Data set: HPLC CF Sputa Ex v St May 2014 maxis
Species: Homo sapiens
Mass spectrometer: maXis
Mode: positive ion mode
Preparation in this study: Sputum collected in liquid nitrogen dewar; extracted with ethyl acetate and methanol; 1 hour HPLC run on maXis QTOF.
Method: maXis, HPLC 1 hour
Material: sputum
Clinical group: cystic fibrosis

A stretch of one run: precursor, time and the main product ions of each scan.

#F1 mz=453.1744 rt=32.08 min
119.0837 21
138.0992 25
143.0831 25
151.1473 20
162.9974 21
171.0323 23
181.0379 22
184.0780 43
189.0901 20
224.9143 20
264.2637 20
287.9210 23
365.2734 21
395.3941 23
451.2070 100
451.2525 54
451.3418 26
451.3831 27

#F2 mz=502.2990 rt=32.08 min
117.0690 19
121.1037 16
124.9878 17
133.1007 16
161.1346 18
195.0069 22
203.1802 26
330.2773 28
337.2765 52
338.2839 16
361.2719 40
377.2673 22
437.1932 41
438.1914 16
439.2242 17
457.2290 100
458.2339 35
459.2512 20

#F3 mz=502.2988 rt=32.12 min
120.9701 29
131.0877 23
133.1001 28
145.1080 24
147.1189 26
159.1158 22
164.0080 23
195.0060 28
203.1787 43
330.2811 47
337.2735 75
338.2794 35
361.2690 62
377.2678 21
437.1941 67
438.1922 27
457.2296 100
458.2379 25

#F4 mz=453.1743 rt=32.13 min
125.0523 19
129.0754 15
130.0849 21
140.9883 16
150.1346 19
155.0741 16
170.0533 16
171.0271 17
264.2626 19
283.1534 15
297.1371 18
313.1974 16
315.7291 16
337.1523 18
339.8880 15
389.2319 26
405.2205 16
451.2130 100

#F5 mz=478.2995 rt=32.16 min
119.0822 8
121.1029 19
137.1408 7
149.1326 13
153.0507 8
163.1470 7
191.1054 7
198.0567 7
216.0675 8
263.2391 9
270.2778 8
306.2809 21
307.2858 9
314.1979 7
337.2751 100
338.2810 29
339.2860 9
475.2735 8

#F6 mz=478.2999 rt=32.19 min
97.9637 5
135.1141 11
142.0283 15
151.1451 8
155.0140 7
160.1189 5
165.1332 5
173.0212 9
175.1441 6
210.0438 6
221.1520 5
306.2841 27
337.2740 100
337.3246 7
338.2819 18
339.2827 7
343.1951 6
475.2827 8

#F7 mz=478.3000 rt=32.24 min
119.0816 14
121.1003 27
133.1026 16
135.0828 12
135.1133 14
137.1335 14
155.0155 16
173.0196 14
263.2361 23
306.2790 29
306.3347 23
307.2852 15
319.2635 12
337.2740 100
338.2818 57
339.2836 27
437.2214 15
475.2994 14

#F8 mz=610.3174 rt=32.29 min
124.9457 14
146.9832 30
188.0904 21
201.9559 13
262.0831 13
264.2752 25
461.2001 14
483.2494 100
483.3059 18
483.9726 13
484.2444 31
485.2043 21
485.2448 15
490.4928 20
500.2245 15
542.3178 46
546.2522 21
606.3889 13

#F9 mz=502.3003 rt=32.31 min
124.0154 29
129.0599 28
133.1009 37
142.0252 27
149.1349 52
158.9666 26
175.1454 24
194.9997 38
203.1808 77
269.2216 45
330.2750 63
337.2744 69
361.2742 100
363.2935 25
437.1933 78
438.2044 34
457.2311 73
458.2405 28

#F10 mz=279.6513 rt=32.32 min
118.9208 19
121.0980 18
136.9314 39
139.0074 14
154.9385 13
162.9462 45
169.0507 14
184.0736 100
185.0824 19
192.9583 35
197.0864 16
198.9704 18
208.0036 21
210.9659 23
211.1603 15
213.0165 16
240.0940 16
241.1942 14

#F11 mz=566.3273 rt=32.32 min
146.9839 40
158.9646 9
158.9861 9
161.1259 8
184.0769 13
226.9519 17
239.0435 10
264.0602 8
269.2325 8
336.0834 9
336.2147 8
361.2763 10
361.3222 8
437.1945 9
461.2096 10
473.1951 9
507.2478 100
508.2460 24

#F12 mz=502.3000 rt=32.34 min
119.0850 55
133.0989 72
143.0870 53
147.1153 49
149.0913 42
184.0712 53
201.1658 40
203.1765 65
227.1835 57
330.2857 40
337.2813 40
361.2764 88
362.2792 55
363.2862 52
437.1897 100
444.2494 37
457.2308 75
459.2499 58

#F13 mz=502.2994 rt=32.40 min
124.9937 18
128.1078 20
133.1006 29
160.9757 18
164.0086 19
173.0146 25
175.9168 18
203.1800 28
221.2232 21
239.1177 18
243.0572 18
265.0827 18
303.1116 34
310.1439 24
327.8386 18
365.1449 22
437.1993 100
438.2048 26

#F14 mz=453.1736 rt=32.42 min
118.1290 19
140.0741 19
163.0816 18
165.0968 18
166.0455 18
174.1508 23
193.1375 18
223.1112 19
243.0046 18
244.9271 21
253.1480 18
259.0923 21
271.1058 19
281.1300 21
303.2632 18
320.2008 22
449.2920 28
451.2122 100

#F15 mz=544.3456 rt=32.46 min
146.9827 14
150.1397 4
184.0737 100
185.0775 9
186.0867 5
195.0018 6
207.9958 7
258.1147 5
270.2366 5
274.8904 5
337.2717 11
339.2910 7
360.8942 5
459.2523 6
483.2508 36
484.2536 23
526.3402 5
544.3529 6

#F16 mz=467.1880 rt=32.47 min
141.9583 9
155.1041 10
159.1092 8
270.2290 8
325.2763 100
326.2771 29
327.2774 10
329.0386 8
347.2050 8
365.2306 8
375.2101 8
382.8400 9
388.6549 7
423.1920 7
436.2291 10
463.2728 12
465.2657 15
467.1861 50

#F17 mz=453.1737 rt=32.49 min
135.1247 17
158.0650 16
174.1805 15
183.0261 18
203.1053 21
226.0491 19
230.0457 15
263.0696 17
276.0355 17
305.1149 17
312.2661 17
313.2824 18
317.1412 16
335.1041 16
335.1478 18
361.0566 17
403.1305 16
451.2110 100

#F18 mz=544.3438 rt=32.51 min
146.9811 28
151.0816 13
164.1242 12
184.0742 100
235.1616 11
246.1109 12
246.9476 12
258.1159 18
292.9052 19
293.1818 11
303.1242 11
307.1014 11
337.2714 14
404.4810 12
459.2493 27
483.2511 24
485.2488 17
542.2424 14

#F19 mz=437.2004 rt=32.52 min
132.0154 10
144.0345 10
160.0461 10
166.0342 14
169.0464 11
180.1083 9
189.1780 10
209.9373 9
217.1225 8
222.9121 9
229.0857 18
264.2664 12
277.0789 8
300.1098 9
303.1212 100
419.2131 10
419.2945 9
433.2522 11

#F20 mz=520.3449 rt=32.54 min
124.9986 8
139.0802 8
146.9869 9
161.1381 8
184.0736 100
185.0770 15
195.1509 9
216.0486 8
258.1188 10
337.2729 15
339.2907 27
339.3257 10
340.3110 10
353.1236 14
447.3504 8
451.2166 10
517.2498 10
520.3466 10

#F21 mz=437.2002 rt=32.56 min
123.0216 13
123.0657 15
131.0234 14
144.0326 18
147.0323 16
157.0689 13
163.1194 13
166.0394 16
169.0416 13
209.1139 13
229.0859 23
259.0942 17
261.1186 13
264.2777 13
290.2168 13
303.1214 100
304.1220 23
305.1226 30

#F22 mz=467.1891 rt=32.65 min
145.0210 11
173.0247 11
195.1116 11
253.1411 11
313.2888 11
323.1544 11
325.2730 41
326.2808 11
326.3149 16
335.2599 12
355.1971 11
453.2098 11
463.2953 16
463.7814 13
464.2654 17
465.2282 14
465.2637 14
467.1849 100

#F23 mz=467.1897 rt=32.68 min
117.0688 28
135.0067 35
160.0132 31
185.0896 30
193.9332 28
223.1021 31
229.0574 30
246.8474 30
251.2436 32
257.0635 28
283.1502 33
325.2715 100
326.2705 78
327.2876 56
336.1573 30
338.3351 30
339.1123 30
465.2176 34

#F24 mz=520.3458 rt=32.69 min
121.1016 13
123.1165 11
124.9980 8
146.9836 17
166.0786 8
184.0741 100
185.0752 12
235.1671 9
241.0832 8
246.0950 8
263.2371 8
314.2809 18
321.2971 8
337.2755 12
338.2697 12
339.2884 17
340.2887 10
451.2091 8

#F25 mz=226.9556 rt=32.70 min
121.0710 55
135.0861 46
141.9865 55
145.0427 47
150.0494 50
150.1371 100
156.0588 45
156.9992 53
159.1165 45
163.1499 54
168.9558 48
175.0737 56
176.0749 47
191.0531 48
199.0730 57
203.1448 53
209.0507 50
221.1490 54

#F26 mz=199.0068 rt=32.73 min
103.9082 18
117.9301 21
121.0271 19
130.9635 32
134.0841 18
138.0702 28
138.9541 18
147.0817 19
148.9783 100
150.9741 50
156.0797 37
156.9645 22
158.9728 84
159.0787 19
159.9732 26
160.9712 35
177.0884 35
186.0911 33

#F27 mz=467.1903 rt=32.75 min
119.0969 28
119.8705 32
147.1189 31
149.1357 34
175.1129 29
181.1181 29
195.9402 30
251.2464 37
265.2634 31
295.2794 28
311.0859 28
325.2775 100
326.2802 96
330.2400 28
337.2397 31
340.6699 34
342.3087 33
376.3308 32

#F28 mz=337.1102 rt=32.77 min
135.0828 45
136.0783 36
147.1189 34
153.0871 38
158.9780 37
205.0420 38
219.1484 34
226.9464 49
231.0929 34
238.1680 36
261.1215 37
273.2176 35
275.1206 55
313.2042 51
333.1979 55
334.2094 43
335.2183 75
337.1078 100

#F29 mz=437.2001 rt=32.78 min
119.0852 3
157.0613 4
221.1133 3
227.2161 4
237.1136 4
259.0937 15
273.1125 3
283.0730 3
303.1209 35
304.1252 6
347.0820 3
372.2996 4
373.2437 3
377.2263 3
421.6545 4
433.2762 5
435.2445 6
437.1938 100

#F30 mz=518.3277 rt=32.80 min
49.9857 9
125.0012 13
133.0063 9
146.9834 93
166.0639 12
184.0741 81
185.0769 12
239.2372 10
313.2755 100
314.2787 46
314.3420 9
315.2718 15
337.2730 18
350.2697 10
385.1362 10
451.2122 11
459.2456 22
502.3302 9
